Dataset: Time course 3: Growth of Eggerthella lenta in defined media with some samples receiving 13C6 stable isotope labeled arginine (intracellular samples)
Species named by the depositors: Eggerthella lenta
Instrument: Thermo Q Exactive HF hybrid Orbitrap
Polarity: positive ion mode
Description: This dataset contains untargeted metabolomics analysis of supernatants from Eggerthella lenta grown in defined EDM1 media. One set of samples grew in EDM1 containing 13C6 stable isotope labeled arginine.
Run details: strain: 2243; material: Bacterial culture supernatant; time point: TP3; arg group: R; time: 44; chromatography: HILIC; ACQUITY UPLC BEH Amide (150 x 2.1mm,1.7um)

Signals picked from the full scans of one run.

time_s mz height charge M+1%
353 235.1189 3.4e5 - -
353 358.2075 1.7e5 - -
353 213.2127 1.4e5 - -
354 60.0446 5.1e5 - -
354 215.1051 1.1e5 - -
354 141.9652 5.0e4 - -
355 73.0762 3.8e5 - -
355 112.0507 1.1e5 - -
355 213.2073 8.4e4 - -
355 292.1755 7.1e4 - -
355 186.1129 5.2e4 - -
356 161.0923 2.1e5 - -
356 144.0657 1.4e5 - -
356 195.1233 5.0e4 - -
356 234.1153 6.6e4 - -
357 61.0399 1.6e5 - -
357 198.1958 8.7e4 - -
357 314.1812 2.1e5 - -
357 154.1089 1.5e5 - -
357 214.1263 4.4e4 - -
358 75.0999 7.9e5 - -
358 198.1769 3.0e5 - -
358 196.1615 2.0e5 - -
358 196.1801 1.9e5 - -
358 172.1195 1.2e5 - -
358 159.1494 8.6e4 - -
358 158.0347 4.4e4 - -
359 371.3162 5.9e4 - -
359 216.1599 4.8e4 - -
359 322.1943 4.4e4 - -
360 226.0904 1.2e5 - -
360 106.0864 9.0e4 - -
360 214.1230 8.0e4 - -
361 231.1294 6.7e4 - -
361 271.3112 5.5e4 - -
363 70.0653 4.3e5 - -
363 73.0762 3.6e5 - -
363 273.2073 1.4e5 - -
363 223.1443 9.2e4 - -
363 240.2070 5.5e4 - -
363 324.1844 4.4e4 - -
363 158.1654 1.2e5 - -
364 224.1284 3.4e5 - -
364 214.0704 3.3e5 - -
364 237.1604 1.2e5 - -
364 152.0476 8.2e4 - -
364 214.0501 7.0e4 - -
364 213.2076 6.1e4 - -
365 198.1960 7.0e4 - -
365 141.9653 5.1e4 - -
365 90.0915 1.5e5 - -
365 214.0397 5.6e4 - -
366 88.0758 2.9e5 - -
366 214.1362 5.4e4 - -
366 60.0446 3.2e5 - -
366 606.3704 4.7e4 - -
366 239.1495 4.5e4 - -
367 77.0389 7.3e5 1 7
367 214.1090 3.8e5 1 14
367 74.0985 2.8e5 - -
367 196.1869 6.4e4 - -
367 118.0675 5.6e4 - -
367 196.2221 5.1e4 - -
368 214.1191 9.6e4 - -
368 87.0931 5.0e4 - -
368 362.7595 2.3e5 2 47
368 85.0761 2.3e5 - -
368 214.9720 1.5e5 - -
368 242.1761 1.2e5 - -
368 336.5684 1.1e5 - -
368 156.1498 7.4e4 - -
368 196.1199 6.8e4 - -
368 195.1232 5.2e4 - -
369 128.1184 4.7e5 - -
369 140.0899 4.5e5 - -
369 256.8511 2.4e5 3 56
369 198.1769 2.2e5 - -
369 100.1122 2.0e5 - -
369 213.2072 9.9e4 - -
369 196.1561 8.9e4 - -
369 263.6843 6.3e4 - -
370 384.7726 7.9e5 2 48
370 60.0558 5.3e5 - -
370 526.3622 2.4e5 2 78
370 265.1775 8.0e4 - -
370 241.2282 5.4e4 - -
370 214.2100 5.3e4 - -
370 142.0977 4.8e4 - -
370 351.2439 4.0e5 3 71
370 70.0653 4.0e5 - -
370 60.0643 3.2e5 - -
370 98.0714 2.6e5 - -
370 215.1046 9.6e4 - -
370 504.3488 6.6e4 - -
370 233.1220 5.4e4 - -
371 221.1702 6.3e5 2 27
371 211.1441 1.5e5 - -
371 196.2201 7.4e4 - -
371 117.0790 5.6e4 - -
371 102.1279 4.6e5 - -
371 114.0915 3.9e5 - -
371 214.1487 3.1e5 - -
371 137.0460 1.7e5 - -
371 197.1684 9.3e4 - -
371 269.0888 7.0e4 - -
371 195.1236 5.9e4 - -
371 288.8915 4.6e4 - -
372 115.0868 4.5e5 - -
372 61.0529 2.9e5 - -
372 445.6367 1.6e5 3 105
372 334.7299 6.5e4 - -
372 334.4795 9.3e4 - -
372 214.2045 5.5e4 - -
373 73.0762 3.8e5 - -
373 214.9719 1.4e5 - -
373 485.3591 1.0e5 1 51
374 214.0328 3.3e5 - -
374 170.0927 2.0e5 - -
374 239.1389 1.7e5 - -
374 150.0585 1.4e5 - -
374 199.1573 1.1e5 - -
374 446.3056 6.6e4 - -
374 209.9459 5.6e4 - -
374 188.1289 4.5e4 - -
375 207.1129 1.6e5 - -
375 214.9777 1.0e5 - -
375 213.2071 9.8e4 - -
375 233.1220 5.4e4 - -
375 214.0452 5.3e4 - -
377 225.1233 2.2e5 - -
377 200.0744 7.0e4 - -
377 214.0533 6.1e4 - -
377 261.1271 3.0e5 - -
377 213.2128 1.4e5 - -
377 215.1051 1.0e5 - -
377 196.1836 9.5e4 - -
377 196.1526 7.3e4 - -
377 198.1961 7.2e4 - -
377 106.0499 5.3e4 - -
377 64.0160 5.1e4 - -
378 214.0706 3.9e5 - -
378 73.0762 3.7e5 - -
378 60.0577 6.6e4 - -
379 214.1261 6.9e4 - -
379 214.1466 3.2e5 - -
379 198.1769 2.6e5 - -
379 196.2196 7.1e4 - -
379 196.1519 6.8e4 - -
379 118.0675 6.4e4 - -
379 262.1310 5.0e4 - -
380 214.0342 3.1e5 - -
380 136.0970 8.0e4 - -
380 196.1212 6.1e4 - -
380 158.0348 4.4e4 - -
381 77.0389 7.2e5 1 7
381 197.1291 6.9e4 - -
381 231.1030 6.7e4 - -
382 214.0740 4.6e5 - -
382 95.0493 2.1e5 - -
382 253.1278 1.4e5 - -
382 74.0982 3.3e5 - -
382 298.1864 7.2e4 - -
383 173.1286 2.6e5 - -
383 270.1551 2.1e5 - -
383 74.0998 7.0e4 - -
384 92.0370 3.6e5 - -
384 60.0446 2.8e5 - -
384 233.1220 4.4e4 - -
384 72.0809 7.9e5 - -
384 106.0864 2.0e5 - -
385 113.9639 3.0e5 - -
385 152.0569 6.0e4 - -
385 196.1175 5.3e4 - -
385 137.1076 4.5e4 - -
386 85.0761 2.3e5 - -
386 77.0374 7.8e4 - -
387 88.0758 2.6e5 - -
387 198.1769 2.2e5 - -
387 196.1615 1.9e5 - -
387 120.1037 1.8e5 - -
387 214.1290 6.4e4 - -
387 73.0762 4.1e5 1 5
387 70.0653 4.0e5 - -
387 90.0551 4.0e5 - -
387 214.0354 2.1e5 - -
387 60.0640 2.0e5 - -
387 170.0272 9.7e4 - -
387 93.0739 6.9e4 - -
387 233.1218 5.1e4 - -
387 289.8900 5.1e4 - -
387 223.0545 4.7e4 - -
389 115.0868 4.4e5 1 8
389 97.9689 3.9e5 - -
389 214.0326 3.3e5 1 12
389 180.1021 3.3e5 - -
389 214.1438 1.8e5 - -
389 145.1337 1.7e5 - -
389 214.9779 7.7e4 - -
389 226.1923 5.1e4 - -
390 60.0446 3.0e5 - -
